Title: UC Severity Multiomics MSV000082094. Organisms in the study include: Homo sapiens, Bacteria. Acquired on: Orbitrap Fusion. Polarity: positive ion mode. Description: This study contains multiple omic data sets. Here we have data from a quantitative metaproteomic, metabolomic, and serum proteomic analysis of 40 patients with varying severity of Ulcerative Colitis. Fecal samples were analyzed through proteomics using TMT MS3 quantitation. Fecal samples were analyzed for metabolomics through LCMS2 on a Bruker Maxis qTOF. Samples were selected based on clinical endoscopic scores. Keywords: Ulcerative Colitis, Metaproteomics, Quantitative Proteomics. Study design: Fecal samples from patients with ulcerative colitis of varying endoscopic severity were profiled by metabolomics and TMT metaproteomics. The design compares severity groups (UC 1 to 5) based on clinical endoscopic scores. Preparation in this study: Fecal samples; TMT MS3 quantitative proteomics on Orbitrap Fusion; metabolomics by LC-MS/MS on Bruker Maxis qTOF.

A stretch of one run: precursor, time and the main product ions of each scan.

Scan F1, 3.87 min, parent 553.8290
89.059 (13)
111.042 (11)
133.085 (100)
151.096 (12)
155.068 (19)
177.111 (22)
195.117 (19)
199.095 (17)
221.137 (12)
243.118 (19)
283.168 (11)
287.146 (15)
305.178 (14)
327.199 (14)

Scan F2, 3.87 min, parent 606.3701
133.085 (100)
155.070 (15)
177.110 (40)
217.104 (17)
239.143 (20)
243.120 (27)
261.124 (15)
283.177 (13)
287.141 (18)
305.186 (19)
327.198 (14)
331.169 (19)
371.222 (13)
393.206 (17)

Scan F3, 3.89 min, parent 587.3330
133.085 (100)
177.111 (49)
195.124 (23)
199.096 (27)
217.102 (20)
221.138 (23)
239.147 (25)
243.118 (17)
261.132 (26)
283.173 (29)
287.147 (28)
305.161 (26)
393.208 (28)
437.235 (22)

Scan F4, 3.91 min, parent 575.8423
89.061 (31)
95.049 (17)
99.043 (16)
111.043 (20)
133.084 (100)
155.068 (17)
177.111 (66)
217.102 (17)
239.146 (20)
243.126 (16)
283.170 (20)
287.146 (23)
327.192 (21)
331.165 (17)

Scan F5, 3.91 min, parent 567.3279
87.046 (14)
89.060 (30)
133.085 (100)
177.109 (48)
195.124 (34)
199.093 (19)
221.136 (16)
243.118 (20)
272.125 (29)
283.167 (15)
287.144 (41)
331.169 (50)
564.295 (42)
565.296 (27)

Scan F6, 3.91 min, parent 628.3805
89.058 (18)
133.085 (100)
177.110 (61)
195.120 (17)
239.149 (20)
243.120 (26)
283.173 (38)
287.149 (22)
327.198 (21)
371.227 (24)
375.198 (18)
393.210 (18)
419.226 (17)
481.260 (16)

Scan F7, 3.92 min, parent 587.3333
89.058 (26)
133.085 (100)
177.110 (64)
195.119 (29)
199.091 (24)
217.104 (19)
239.144 (30)
261.126 (26)
283.169 (19)
287.144 (28)
331.175 (14)
349.180 (20)
393.204 (25)
437.233 (15)

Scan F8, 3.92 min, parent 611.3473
89.061 (18)
133.084 (100)
155.071 (12)
177.110 (47)
199.093 (22)
217.106 (22)
239.146 (16)
261.133 (33)
283.170 (12)
287.144 (22)
305.148 (20)
305.182 (16)
349.182 (18)
393.200 (21)

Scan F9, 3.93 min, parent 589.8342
89.060 (26)
133.086 (100)
134.088 (16)
155.068 (17)
177.110 (38)
195.121 (34)
199.095 (25)
221.136 (21)
239.148 (26)
261.124 (15)
283.169 (28)
287.147 (16)
331.171 (17)
349.179 (18)

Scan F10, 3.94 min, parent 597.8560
89.062 (29)
133.086 (100)
155.065 (16)
175.094 (15)
177.111 (49)
195.120 (18)
199.092 (19)
221.136 (31)
239.149 (30)
243.124 (25)
283.171 (27)
287.149 (17)
327.194 (24)
331.172 (15)

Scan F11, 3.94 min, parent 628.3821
89.059 (19)
131.073 (13)
133.086 (100)
155.069 (18)
177.111 (39)
195.124 (15)
199.096 (16)
221.140 (19)
239.147 (24)
243.120 (16)
283.174 (20)
287.147 (18)
305.186 (14)
327.202 (22)

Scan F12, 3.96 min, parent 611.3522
89.061 (29)
111.045 (21)
133.086 (100)
177.112 (41)
195.121 (29)
199.098 (23)
239.147 (30)
261.131 (18)
283.177 (23)
287.149 (18)
305.153 (17)
327.199 (17)
331.174 (16)
393.209 (17)
